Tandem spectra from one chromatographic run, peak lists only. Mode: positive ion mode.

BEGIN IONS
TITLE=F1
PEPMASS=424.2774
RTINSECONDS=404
238.099 27
250.181 18
288.919 21
309.167 19
310.161 26
322.303 17
324.321 24
341.285 24
383.186 17
384.195 21
408.330 19
422.228 22
422.359 22
424.271 100
END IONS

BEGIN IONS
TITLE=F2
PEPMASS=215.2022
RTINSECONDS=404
162.000 100
209.088 67
213.132 93
215.201 98
END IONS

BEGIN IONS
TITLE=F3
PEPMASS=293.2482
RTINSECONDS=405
94.073 19
102.101 20
111.121 19
123.085 20
142.130 13
160.133 100
161.140 15
162.119 10
162.144 17
162.831 11
254.166 8
273.210 17
274.215 17
291.123 9
END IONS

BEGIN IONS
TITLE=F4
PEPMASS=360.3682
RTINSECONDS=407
116.061 33
190.956 23
231.049 34
255.043 9
263.241 21
308.174 35
313.212 33
330.675 31
358.373 29
360.363 100
END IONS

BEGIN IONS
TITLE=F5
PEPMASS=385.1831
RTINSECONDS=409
201.165 76
214.875 87
249.175 91
263.942 76
280.879 100
283.162 89
314.968 87
323.215 74
324.318 100
324.350 78
342.233 93
343.211 78
363.052 83
363.280 78
END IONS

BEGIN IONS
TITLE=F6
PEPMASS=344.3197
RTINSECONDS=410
106.085 50
171.106 15
186.946 12
240.244 21
254.148 17
258.855 14
281.186 17
285.269 13
299.147 11
299.196 15
321.229 21
326.343 11
342.257 14
344.315 100
END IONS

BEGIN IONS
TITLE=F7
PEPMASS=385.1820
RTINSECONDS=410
115.075 13
147.118 8
163.058 9
165.026 10
165.089 9
230.001 9
255.113 13
317.186 10
324.325 9
341.102 9
342.209 9
381.326 9
383.182 57
385.179 100
END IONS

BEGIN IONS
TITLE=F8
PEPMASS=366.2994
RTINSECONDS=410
121.101 51
140.998 58
149.172 42
281.153 42
327.202 77
364.199 100
364.233 49
364.305 54
364.415 46
END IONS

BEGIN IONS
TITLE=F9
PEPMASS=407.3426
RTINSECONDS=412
117.026 51
133.090 70
171.101 47
177.117 58
195.126 78
213.224 47
239.145 100
257.246 63
258.249 67
300.919 51
301.273 45
302.267 57
329.225 50
363.308 63
END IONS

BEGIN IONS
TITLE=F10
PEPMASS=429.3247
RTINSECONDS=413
86.067 18
92.974 15
95.857 17
211.941 15
311.291 100
312.297 21
313.063 18
351.090 16
365.738 20
382.364 15
385.174 24
387.173 15
390.175 19
427.092 16
END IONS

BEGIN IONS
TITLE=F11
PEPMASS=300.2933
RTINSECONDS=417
109.100 31
130.017 21
160.993 33
238.937 25
251.906 25
257.247 21
258.967 23
262.966 31
282.047 28
282.285 45
283.261 100
283.283 31
285.278 25
285.860 17
END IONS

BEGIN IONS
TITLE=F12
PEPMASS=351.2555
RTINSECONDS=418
135.152 6
169.056 7
178.159 6
207.096 7
239.221 10
241.257 6
285.164 6
291.276 9
306.903 5
348.737 9
349.194 11
349.239 7
349.265 7
351.251 100
END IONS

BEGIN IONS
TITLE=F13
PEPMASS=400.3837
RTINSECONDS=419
82.019 22
97.065 21
102.067 35
129.986 22
133.101 23
262.315 28
294.675 22
311.293 100
312.300 55
325.232 32
340.257 25
343.222 24
379.033 36
391.769 34
END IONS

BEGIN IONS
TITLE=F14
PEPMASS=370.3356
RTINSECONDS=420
106.089 52
128.992 12
135.002 9
229.078 9
245.099 11
262.721 14
268.260 11
309.286 9
314.950 10
335.068 11
352.314 10
357.699 12
358.211 9
370.331 100
END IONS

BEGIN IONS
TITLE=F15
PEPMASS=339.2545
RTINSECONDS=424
169.120 92
170.092 74
254.246 43
259.239 51
269.134 55
273.187 68
279.163 100
294.146 66
295.126 62
320.252 77
322.281 55
337.099 75
337.260 64
337.359 72
END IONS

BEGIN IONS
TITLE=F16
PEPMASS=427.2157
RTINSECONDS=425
135.002 6
142.939 6
188.131 5
279.154 5
280.159 6
291.952 5
311.296 8
357.247 5
359.036 6
372.836 5
383.178 6
394.471 6
397.477 5
427.209 100
END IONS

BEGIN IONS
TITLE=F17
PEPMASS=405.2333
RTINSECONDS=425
256.125 6
279.167 6
307.168 6
314.279 6
325.272 100
326.275 27
327.269 10
339.244 7
361.196 6
378.351 6
388.320 7
390.277 6
402.377 7
405.230 17
END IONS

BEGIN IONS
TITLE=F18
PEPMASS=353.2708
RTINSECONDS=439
121.099 20
149.132 20
182.894 21
218.174 20
221.260 21
226.218 18
240.241 24
251.082 18
293.256 19
313.308 19
331.303 21
338.341 100
351.232 18
351.306 30
END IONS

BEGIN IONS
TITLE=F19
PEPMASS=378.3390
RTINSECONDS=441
127.997 65
167.857 43
195.136 100
200.111 63
221.136 71
250.770 75
293.178 67
294.180 94
296.739 39
334.234 61
344.118 18
END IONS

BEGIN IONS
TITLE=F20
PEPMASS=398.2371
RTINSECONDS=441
124.127 37
141.954 40
149.028 39
160.138 32
166.126 31
225.053 32
253.070 36
268.104 44
308.135 32
334.874 36
353.211 37
355.223 35
396.369 95
398.231 100
END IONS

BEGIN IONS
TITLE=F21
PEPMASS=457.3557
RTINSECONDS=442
123.007 53
165.140 31
295.188 40
339.332 55
373.224 31
409.348 44
418.470 55
439.340 58
447.087 34
450.282 77
454.065 40
455.278 47
455.305 58
455.345 100
END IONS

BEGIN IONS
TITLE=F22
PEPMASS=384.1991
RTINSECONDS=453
95.087 65
134.129 100
135.002 75
157.880 74
178.116 84
181.991 79
189.172 77
272.066 96
293.293 68
316.244 75
338.336 96
361.961 79
363.814 70
382.259 81
END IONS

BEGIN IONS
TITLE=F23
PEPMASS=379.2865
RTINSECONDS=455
130.033 72
226.944 69
230.257 78
264.055 69
289.864 75
291.942 59
301.343 7
341.178 75
361.192 22
373.685 37
376.143 50
377.302 100
END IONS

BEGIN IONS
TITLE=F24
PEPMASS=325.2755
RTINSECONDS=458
127.003 41
139.109 33
178.861 31
198.091 47
214.230 34
271.021 31
272.264 29
285.148 100
285.282 30
289.285 34
304.166 50
307.189 45
311.301 39
323.240 32
END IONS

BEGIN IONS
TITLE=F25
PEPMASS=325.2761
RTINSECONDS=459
177.103 96
217.995 64
219.207 55
243.907 94
249.137 96
264.955 92
282.117 96
285.146 89
285.278 100
290.709 49
293.273 66
309.268 60
311.284 55
322.053 64
END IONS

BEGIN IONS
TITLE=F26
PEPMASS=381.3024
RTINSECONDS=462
135.004 74
137.056 57
179.868 85
185.005 52
208.137 59
252.874 57
291.259 59
315.013 67
322.400 55
338.178 53
343.237 86
343.266 57
370.032 85
379.278 100
END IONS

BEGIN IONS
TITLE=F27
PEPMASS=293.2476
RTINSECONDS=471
98.095 12
102.091 7
124.980 7
142.121 5
143.121 5
158.175 7
160.134 100
162.144 8
223.144 7
224.090 5
273.213 6
274.223 5
291.218 6
293.244 33
END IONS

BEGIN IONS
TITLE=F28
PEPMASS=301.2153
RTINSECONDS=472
172.209 11
182.158 15
197.179 14
240.241 19
257.250 14
258.252 13
258.317 5
259.239 13
259.294 8
271.795 13
299.185 14
301.213 100
END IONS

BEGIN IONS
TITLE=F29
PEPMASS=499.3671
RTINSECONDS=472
226.949 21
233.074 11
244.236 12
263.154 10
350.259 14
381.275 11
455.322 13
458.938 10
459.309 11
478.768 10
496.361 13
497.337 11
497.507 13
499.361 100
END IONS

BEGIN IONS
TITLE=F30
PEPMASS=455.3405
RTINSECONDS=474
165.079 20
281.156 83
296.153 62
302.928 29
320.862 45
374.298 48
389.111 40
390.443 20
436.999 66
439.374 32
452.274 100
453.239 54
453.294 58
453.447 48
END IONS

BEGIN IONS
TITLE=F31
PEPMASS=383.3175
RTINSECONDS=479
142.993 36
159.113 35
186.973 40
215.058 39
247.025 35
282.271 40
285.174 38
299.275 39
315.264 32
327.710 34
338.342 31
341.190 41
381.178 35
381.301 100
END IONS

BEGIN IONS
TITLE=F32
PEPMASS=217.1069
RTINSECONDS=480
121.086 9
135.011 7
138.076 4
166.943 7
176.196 7
176.788 9
180.948 6
217.104 100
END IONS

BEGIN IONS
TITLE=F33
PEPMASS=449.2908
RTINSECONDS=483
163.073 7
177.005 6
244.921 6
315.226 6
381.294 100
381.338 6
382.298 19
383.303 6
390.250 6
403.270 6
410.364 6
415.277 6
447.211 10
447.307 35
END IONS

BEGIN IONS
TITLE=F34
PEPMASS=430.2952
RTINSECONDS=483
218.204 24
226.953 54
271.788 17
275.274 23
313.264 21
336.096 30
353.318 25
366.153 19
387.280 42
427.346 39
428.234 29
428.293 27
428.327 22
430.290 100
END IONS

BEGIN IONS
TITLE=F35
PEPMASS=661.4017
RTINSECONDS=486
125.098 12
627.396 94
627.902 100
628.399 21
628.910 19
638.052 16
645.246 13
652.896 17
656.410 15
657.083 11
657.948 14
658.453 11
659.449 17
661.400 43
END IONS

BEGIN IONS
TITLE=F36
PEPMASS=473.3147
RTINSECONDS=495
135.002 56
170.999 49
265.305 59
268.824 44
270.972 51
296.982 45
311.293 65
397.326 56
406.947 100
442.767 69
451.279 65
470.284 60
471.217 45
471.335 45
END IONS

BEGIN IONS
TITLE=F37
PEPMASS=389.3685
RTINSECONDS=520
113.136 21
127.148 37
128.148 26
141.121 27
149.025 100
197.221 50
209.077 26
255.265 78
272.267 25
313.305 64
314.322 21
315.307 24
332.907 21
389.374 40
END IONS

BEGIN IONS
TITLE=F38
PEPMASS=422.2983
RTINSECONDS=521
128.044 91
197.023 67
209.223 93
254.198 75
257.221 65
287.231 64
327.281 67
354.045 65
354.900 82
374.902 73
376.866 91
389.361 69
399.173 100
420.255 67
END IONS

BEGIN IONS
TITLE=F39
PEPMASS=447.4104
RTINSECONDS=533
100.106 25
101.096 21
117.091 24
126.867 28
175.129 35
195.123 50
197.229 100
198.234 38
226.949 27
255.268 85
310.004 22
313.308 34
314.315 27
410.203 23
END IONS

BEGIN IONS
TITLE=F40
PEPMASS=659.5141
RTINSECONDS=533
184.886 32
203.117 28
263.160 26
459.434 29
503.018 27
519.346 25
554.921 24
575.912 46
591.422 38
626.433 29
655.941 46
656.451 31
657.403 26
659.507 100
END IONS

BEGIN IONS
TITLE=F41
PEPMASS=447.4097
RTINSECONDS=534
117.092 20
127.148 40
128.153 29
141.167 42
155.180 28
175.135 27
197.225 100
213.221 17
233.171 14
255.270 53
256.273 20
313.308 61
315.314 14
447.403 100
END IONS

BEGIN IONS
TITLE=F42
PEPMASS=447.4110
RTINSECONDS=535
75.017 26
117.090 31
142.168 25
155.177 57
175.130 42
197.226 39
226.949 34
255.211 22
255.268 100
313.311 61
314.318 25
378.904 26
381.332 27
445.350 24
END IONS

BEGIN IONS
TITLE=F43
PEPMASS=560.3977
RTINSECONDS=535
133.980 10
158.965 9
160.960 9
218.913 9
373.885 10
511.452 9
514.784 9
522.675 10
525.276 10
544.951 9
557.439 100
557.657 9
558.441 41
558.864 10
END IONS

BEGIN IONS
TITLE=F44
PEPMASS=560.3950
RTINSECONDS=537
160.138 8
219.143 8
245.077 8
270.245 8
381.302 9
422.903 10
423.944 9
435.951 9
517.927 9
557.330 10
557.436 31
558.004 12
558.444 28
560.389 100
END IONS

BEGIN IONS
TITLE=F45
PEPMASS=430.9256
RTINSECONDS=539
114.844 17
128.116 17
133.097 24
158.966 18
176.024 18
226.950 100
226.980 33
295.982 20
311.298 18
387.667 21
428.237 38
429.208 19
429.258 22
429.368 38
END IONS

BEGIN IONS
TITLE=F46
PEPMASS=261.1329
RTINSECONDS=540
153.833 8
218.157 9
224.836 10
259.121 11
261.132 100
END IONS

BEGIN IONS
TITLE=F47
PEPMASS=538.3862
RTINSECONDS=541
134.019 87
135.004 71
184.886 71
243.935 69
257.177 73
338.962 74
371.062 89
401.927 69
404.918 73
469.382 98
503.316 92
536.215 71
536.397 100
536.813 71
END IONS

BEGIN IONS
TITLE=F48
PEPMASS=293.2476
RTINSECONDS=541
142.128 10
144.135 11
158.112 10
158.964 26
159.969 11
160.133 100
161.138 11
162.139 13
163.210 11
208.022 12
212.147 15
226.949 11
273.216 17
274.213 10
END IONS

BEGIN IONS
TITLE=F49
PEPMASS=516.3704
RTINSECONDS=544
135.008 67
135.012 81
226.947 73
235.178 71
270.981 79
315.008 78
352.314 71
362.934 83
446.939 67
447.293 81
493.245 100
511.187 68
513.422 81
514.332 87
END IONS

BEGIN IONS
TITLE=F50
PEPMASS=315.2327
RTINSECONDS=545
115.049 67
128.037 81
168.815 53
183.096 57
210.916 97
241.040 64
265.048 62
295.804 59
305.239 76
310.834 43
312.169 31
313.091 100
313.175 74
313.206 64
END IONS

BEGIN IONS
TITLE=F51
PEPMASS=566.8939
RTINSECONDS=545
182.131 15
226.952 100
294.937 20
362.924 50
427.869 19
430.912 36
483.250 16
498.939 18
499.906 17
515.339 17
542.695 21
564.896 16
565.106 16
565.386 24
END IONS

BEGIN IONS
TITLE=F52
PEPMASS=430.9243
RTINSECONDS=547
179.130 12
189.887 10
197.968 11
226.951 100
227.958 10
294.887 14
294.931 9
294.942 10
300.074 10
362.230 11
362.928 15
428.327 10
429.242 10
429.333 17
END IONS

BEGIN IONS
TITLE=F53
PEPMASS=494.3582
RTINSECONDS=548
218.092 24
226.949 29
240.195 25
327.998 20
355.965 24
358.264 21
425.153 31
430.277 30
430.926 23
453.362 27
476.441 20
490.800 36
492.303 27
494.356 100
END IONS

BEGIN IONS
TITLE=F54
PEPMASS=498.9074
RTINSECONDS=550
158.965 39
181.986 12
226.952 100
227.960 16
362.929 27
363.929 12
364.925 13
430.912 11
458.937 11
463.255 12
495.853 12
496.207 11
496.323 13
497.374 26
END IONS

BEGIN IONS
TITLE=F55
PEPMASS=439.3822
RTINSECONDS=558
154.826 26
158.962 24
173.082 30
235.786 20
282.341 21
302.059 24
307.154 23
315.313 24
372.159 26
381.298 22
435.963 21
436.441 23
437.177 30
437.235 100
END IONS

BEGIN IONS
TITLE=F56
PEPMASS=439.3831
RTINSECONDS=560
150.975 13
173.093 15
212.236 12
215.125 18
216.936 20
226.959 11
242.930 17
268.960 15
304.964 14
369.886 16
391.894 15
406.727 14
437.237 100
437.355 17
END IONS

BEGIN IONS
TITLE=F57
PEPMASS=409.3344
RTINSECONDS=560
84.998 53
135.009 62
193.228 70
232.045 55
232.998 62
270.974 100
272.941 53
301.706 48
372.086 52
406.358 59
406.719 82
407.112 55
407.194 71
407.313 74
END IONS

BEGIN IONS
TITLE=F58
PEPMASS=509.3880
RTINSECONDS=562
184.889 7
233.226 9
265.967 9
311.881 8
324.895 7
420.129 9
441.203 7
477.272 8
482.228 8
507.193 10
507.258 9
507.327 44
507.794 9
509.381 100
END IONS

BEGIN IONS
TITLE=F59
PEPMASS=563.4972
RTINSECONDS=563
125.133 34
175.133 59
197.225 48
226.946 77
255.266 66
273.089 37
290.937 49
313.311 43
314.315 57
359.044 38
362.931 55
367.258 34
430.915 45
561.391 100
END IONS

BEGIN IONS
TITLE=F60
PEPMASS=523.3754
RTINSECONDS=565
202.868 59
216.921 53
250.906 63
251.748 65
264.272 62
372.394 59
388.867 59
391.828 66
418.796 100
454.761 56
455.946 65
485.432 92
489.800 68
520.273 52
END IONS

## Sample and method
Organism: Homo sapiens
MS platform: maXis
Preparation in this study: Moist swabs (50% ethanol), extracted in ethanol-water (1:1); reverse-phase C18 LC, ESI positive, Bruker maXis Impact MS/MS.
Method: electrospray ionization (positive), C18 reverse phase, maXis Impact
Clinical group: healthy
Material: skin swab
Extract: ethanol-water (1:1)
Study: 3D molecular analysis of skin surface -man -Woman. MS/MS Data
Repository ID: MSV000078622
